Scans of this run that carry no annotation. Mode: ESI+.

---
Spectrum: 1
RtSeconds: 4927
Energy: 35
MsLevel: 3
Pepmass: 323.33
mz: [197.160,305.265,183.033,285.266,277.073,245.322,287.308,108.997,281.294,209.225,247.248,223.165,241.176,155.089,203.238,107.041,213.383,265.517,134.754,118.941,295.291,221.000,253.206,205.199,143.110,269.497,238.939,165.165]
abundance: [1.00,0.97,0.76,0.44,0.38,0.36,0.35,0.30,0.30,0.29,0.28,0.26,0.24,0.24,0.23,0.23,0.22,0.20,0.17,0.17,0.16,0.15,0.14,0.14,0.13,0.13,0.13,0.12]

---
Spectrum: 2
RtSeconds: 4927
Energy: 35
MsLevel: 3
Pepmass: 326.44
mz: [208.887]
abundance: [1.00]

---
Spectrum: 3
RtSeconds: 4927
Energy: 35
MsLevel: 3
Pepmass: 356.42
mz: [338.543,294.181,312.529,105.792,268.247,298.293]
abundance: [1.00,0.16,0.16,0.11,0.09,0.05]

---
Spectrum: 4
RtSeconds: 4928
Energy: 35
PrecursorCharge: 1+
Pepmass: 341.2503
mz: [323.304,247.257]
abundance: [1.00,0.09]

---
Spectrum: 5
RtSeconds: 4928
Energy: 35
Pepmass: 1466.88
mz: [1262.692,945.713,1222.599,634.366,643.941]
abundance: [1.00,0.41,0.20,0.16,0.11]

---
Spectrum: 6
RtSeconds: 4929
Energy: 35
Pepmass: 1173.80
mz: [1155.485,999.446,1151.462,1028.734,1150.457,636.036,971.074,1095.541,627.505,971.692]
abundance: [1.00,0.47,0.38,0.23,0.23,0.18,0.16,0.14,0.13,0.10]

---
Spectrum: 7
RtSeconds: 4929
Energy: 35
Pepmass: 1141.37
mz: [1122.965,641.147,1008.027]
abundance: [1.00,0.25,0.16]

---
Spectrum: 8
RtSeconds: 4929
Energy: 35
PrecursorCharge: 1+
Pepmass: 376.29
mz: [358.441,326.903,341.204,359.144,226.206,317.034,316.110,318.096,283.113,122.062,255.278,133.176,286.255,205.039,271.252,250.148,299.216,206.946,129.129,272.262,340.364,345.215,266.209,275.044]
abundance: [1.00,0.91,0.69,0.44,0.33,0.19,0.15,0.14,0.12,0.10,0.09,0.09,0.09,0.08,0.07,0.06,0.06,0.06,0.06,0.05,0.05,0.04,0.04,0.04]

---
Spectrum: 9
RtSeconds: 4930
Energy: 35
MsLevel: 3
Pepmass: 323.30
mz: [305.230,247.265,281.329,245.287,183.045,157.091,169.107,197.133,141.027,121.096,149.082,147.088,171.099,287.268,267.159,191.040,277.072,209.457,165.248,159.025,295.249,199.048,128.766,154.900,205.114,239.017,166.959]
abundance: [1.00,0.32,0.24,0.22,0.16,0.15,0.11,0.11,0.10,0.10,0.10,0.09,0.08,0.08,0.07,0.06,0.06,0.06,0.05,0.05,0.05,0.05,0.04,0.04,0.04,0.04,0.04]

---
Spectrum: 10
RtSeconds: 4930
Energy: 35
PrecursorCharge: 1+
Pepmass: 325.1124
mz: [268.231,288.848,269.265,307.037,271.058,258.246,162.797,252.984,258.998,126.958]
abundance: [1.00,0.88,0.73,0.30,0.22,0.10,0.07,0.07,0.06,0.05]

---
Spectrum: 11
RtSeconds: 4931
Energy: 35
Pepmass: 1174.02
mz: [1155.794,1126.252,993.298,1143.241,1158.228,987.880,1127.705]
abundance: [1.00,0.30,0.13,0.08,0.08,0.08,0.04]

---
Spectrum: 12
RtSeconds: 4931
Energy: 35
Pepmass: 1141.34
mz: [1123.152,1090.440,891.511,762.483,1042.820,739.125,627.757]
abundance: [1.00,0.22,0.15,0.12,0.09,0.08,0.08]

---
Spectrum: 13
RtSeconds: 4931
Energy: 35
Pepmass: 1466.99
mz: [1376.776,946.726,1402.051]
abundance: [1.00,0.39,0.25]

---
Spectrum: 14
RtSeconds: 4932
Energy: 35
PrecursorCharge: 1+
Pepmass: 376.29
mz: [357.441,341.108,358.433,359.166,280.323,213.220,313.344,286.175,341.734,235.242,237.243,335.355]
abundance: [1.00,0.83,0.61,0.28,0.12,0.09,0.08,0.07,0.06,0.06,0.05,0.05]

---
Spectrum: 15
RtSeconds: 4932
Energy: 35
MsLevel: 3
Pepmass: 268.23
mz: [212.092,213.147,252.192]
abundance: [1.00,0.11,0.09]

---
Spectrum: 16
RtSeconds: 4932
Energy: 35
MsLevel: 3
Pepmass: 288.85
mz: [253.013,187.320,207.164,243.829,206.506,260.859]
abundance: [1.00,0.48,0.35,0.35,0.16,0.12]

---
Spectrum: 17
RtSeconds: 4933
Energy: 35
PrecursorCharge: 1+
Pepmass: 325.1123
mz: [268.161,288.924,269.269,270.979,307.138,288.280,162.907,259.209,247.082]
abundance: [1.00,0.64,0.56,0.15,0.13,0.13,0.08,0.07,0.06]

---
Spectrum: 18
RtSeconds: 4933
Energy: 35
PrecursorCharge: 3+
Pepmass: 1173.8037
mz: [1996.628,1901.361,1967.172,1991.347,1926.984,1977.541,1837.407,1959.082,1971.485,1941.214,1995.377,1407.529]
abundance: [1.00,0.21,0.07,0.06,0.06,0.06,0.05,0.05,0.05,0.05,0.05,0.04]

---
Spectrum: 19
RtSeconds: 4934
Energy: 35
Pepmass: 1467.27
mz: [1024.792,1250.663,699.533]
abundance: [1.00,0.15,0.11]

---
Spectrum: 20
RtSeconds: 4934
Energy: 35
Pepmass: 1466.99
mz: [1425.302]
abundance: [1.00]

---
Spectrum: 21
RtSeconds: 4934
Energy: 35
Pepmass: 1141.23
mz: [1122.981,1093.531,1106.181,688.923,959.031,994.601,1074.535]
abundance: [1.00,0.33,0.10,0.10,0.08,0.07,0.05]

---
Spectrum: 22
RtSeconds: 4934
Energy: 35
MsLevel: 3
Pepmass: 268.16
mz: [211.960]
abundance: [1.00]

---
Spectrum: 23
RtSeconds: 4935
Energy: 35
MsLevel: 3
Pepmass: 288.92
mz: [271.135,191.249,223.323,233.082,126.897]
abundance: [1.00,0.34,0.34,0.29,0.22]

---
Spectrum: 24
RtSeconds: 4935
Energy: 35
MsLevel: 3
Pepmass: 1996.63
mz: [1990.331,1940.050,1983.646,1993.575,1948.394,1859.000,1992.296,1988.829,1965.695,1903.869,1823.984,1949.543,1753.510]
abundance: [1.00,0.31,0.23,0.20,0.18,0.13,0.13,0.07,0.07,0.06,0.06,0.05,0.04]

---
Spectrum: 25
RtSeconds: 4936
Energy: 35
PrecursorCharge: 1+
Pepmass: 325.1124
mz: [288.980,269.272,268.187,307.189,271.106,247.117,253.091,163.105,216.943,295.068,127.045,213.206]
abundance: [1.00,0.96,0.78,0.39,0.18,0.17,0.13,0.13,0.08,0.05,0.05,0.04]

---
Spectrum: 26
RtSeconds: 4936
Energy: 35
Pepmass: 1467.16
mz: [1431.928,736.133,1392.819,1064.655,1113.444]
abundance: [1.00,0.39,0.23,0.21,0.12]

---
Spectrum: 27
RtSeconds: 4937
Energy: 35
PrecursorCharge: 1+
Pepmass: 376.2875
mz: [327.336,357.402,341.327,358.321,326.191,123.024,122.098]
abundance: [1.00,0.46,0.16,0.15,0.06,0.05,0.05]

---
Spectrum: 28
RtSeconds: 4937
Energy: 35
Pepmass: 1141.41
mz: [1093.661,1122.743,944.147,956.163,1119.441,1068.703,1061.179,369.093,999.447,979.916,868.875,952.799,761.278,1127.111,530.441]
abundance: [1.00,0.93,0.33,0.33,0.27,0.26,0.23,0.14,0.13,0.11,0.10,0.06,0.05,0.05,0.05]

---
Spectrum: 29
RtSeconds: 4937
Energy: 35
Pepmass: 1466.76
mz: [1442.722,1350.077,946.715,802.793]
abundance: [1.00,0.54,0.34,0.15]

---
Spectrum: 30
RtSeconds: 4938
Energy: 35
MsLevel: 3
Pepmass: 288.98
mz: [189.182,211.214,271.140,162.573]
abundance: [1.00,0.62,0.42,0.40]

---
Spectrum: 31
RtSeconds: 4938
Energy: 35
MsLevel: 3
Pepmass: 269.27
mz: [213.121,212.048,253.091,150.153]
abundance: [1.00,0.54,0.08,0.06]

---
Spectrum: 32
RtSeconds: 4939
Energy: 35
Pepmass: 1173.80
mz: [864.796,1155.541,875.837,1158.311,561.309,662.066]
abundance: [1.00,0.96,0.69,0.60,0.28,0.21]

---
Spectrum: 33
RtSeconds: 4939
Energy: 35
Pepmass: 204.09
mz: [167.998,113.973,137.923,186.103,126.025,155.959,144.017,150.049]
abundance: [1.00,0.68,0.36,0.32,0.26,0.21,0.20,0.11]

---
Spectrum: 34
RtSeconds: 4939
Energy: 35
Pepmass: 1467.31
mz: [1448.499,1449.373,551.299]
abundance: [1.00,0.16,0.15]

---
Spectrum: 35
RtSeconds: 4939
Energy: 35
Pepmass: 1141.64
mz: [1123.218,1094.051,1119.707,946.452,1047.726,636.529,962.332,749.424,974.589,956.869,766.045,890.914,1049.251,1117.289]
abundance: [1.00,0.40,0.14,0.14,0.13,0.12,0.11,0.10,0.09,0.09,0.08,0.06,0.06,0.05]

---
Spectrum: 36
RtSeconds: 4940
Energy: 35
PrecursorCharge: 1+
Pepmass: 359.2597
mz: [341.370,251.237,265.285,278.129]
abundance: [1.00,0.19,0.15,0.04]

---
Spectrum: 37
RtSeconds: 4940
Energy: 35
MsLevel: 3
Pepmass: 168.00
mz: [149.867,110.013,125.986,122.018,138.095,123.975,108.034]
abundance: [1.00,0.82,0.51,0.27,0.21,0.07,0.05]

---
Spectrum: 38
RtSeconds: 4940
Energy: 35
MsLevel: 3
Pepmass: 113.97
mz: [95.916]
abundance: [1.00]

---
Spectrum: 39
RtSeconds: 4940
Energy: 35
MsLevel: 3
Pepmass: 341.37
mz: [323.163,201.221,233.119,251.258,231.092,121.030,172.936,293.351,259.271,144.975,135.029]
abundance: [1.00,0.44,0.38,0.25,0.19,0.19,0.17,0.15,0.07,0.05,0.04]

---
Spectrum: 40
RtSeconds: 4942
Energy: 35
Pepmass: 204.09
mz: [167.976,113.871,138.020,186.091,156.029,126.027,95.970,144.006,149.937,162.080,96.941]
abundance: [1.00,0.65,0.33,0.32,0.20,0.19,0.16,0.14,0.10,0.05,0.04]

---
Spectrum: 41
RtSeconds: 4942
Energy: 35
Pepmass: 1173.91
mz: [1155.468,1151.849,1125.918,998.403,1028.163,981.183,1156.854,968.664,960.253]
abundance: [1.00,0.24,0.24,0.17,0.11,0.10,0.09,0.06,0.05]

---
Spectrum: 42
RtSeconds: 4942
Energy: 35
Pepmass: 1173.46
mz: [740.441,948.724,558.710,657.912]
abundance: [1.00,0.93,0.77,0.58]

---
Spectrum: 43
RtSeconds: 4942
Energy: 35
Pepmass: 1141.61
mz: [1123.466,1122.645,1013.675,968.280,476.184,975.612,501.146,468.052,742.395,978.473,1126.273]
abundance: [1.00,0.80,0.36,0.27,0.26,0.18,0.10,0.08,0.06,0.04,0.04]

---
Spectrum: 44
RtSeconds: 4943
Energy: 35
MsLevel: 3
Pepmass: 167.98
mz: [125.996,109.967,149.951,138.071,122.074,123.689,127.187]
abundance: [1.00,0.79,0.69,0.35,0.16,0.10,0.09]

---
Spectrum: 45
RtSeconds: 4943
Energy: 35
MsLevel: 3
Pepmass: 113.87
mz: [95.993]
abundance: [1.00]

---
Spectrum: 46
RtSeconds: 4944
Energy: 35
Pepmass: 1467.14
mz: [1421.701,1410.218,685.785,691.909]
abundance: [1.00,0.62,0.37,0.21]

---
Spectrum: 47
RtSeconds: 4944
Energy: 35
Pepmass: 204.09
mz: [167.999,113.903,186.033,137.893,125.906,95.974,156.029,144.003,150.019]
abundance: [1.00,0.77,0.32,0.30,0.24,0.23,0.22,0.17,0.09]

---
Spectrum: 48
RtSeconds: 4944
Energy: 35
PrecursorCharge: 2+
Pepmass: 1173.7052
mz: [1990.411,1996.667,1975.332,1998.129,1977.487,1982.812,1989.724,1992.724,1947.250,1894.344,1969.690,1904.688,1925.955,1906.089,1801.415,1995.275]
abundance: [1.00,0.29,0.25,0.14,0.14,0.08,0.08,0.08,0.07,0.07,0.07,0.07,0.05,0.04,0.04,0.04]

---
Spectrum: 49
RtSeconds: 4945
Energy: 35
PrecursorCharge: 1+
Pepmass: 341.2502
mz: [325.247,307.318]
abundance: [1.00,0.07]

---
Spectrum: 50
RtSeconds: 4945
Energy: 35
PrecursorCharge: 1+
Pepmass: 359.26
mz: [341.361,251.262]
abundance: [1.00,0.16]

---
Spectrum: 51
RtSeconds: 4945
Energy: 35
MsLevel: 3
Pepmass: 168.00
mz: [109.942,126.891,149.988,137.646,125.915,124.001,121.884]
abundance: [1.00,0.53,0.53,0.18,0.14,0.10,0.08]

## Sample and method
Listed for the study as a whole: food metagenome, blank sample
Instrument: LTQ-FT (Thermo Fisher Scientific)
Sample: organism: food metagenome; food: Honey
Study: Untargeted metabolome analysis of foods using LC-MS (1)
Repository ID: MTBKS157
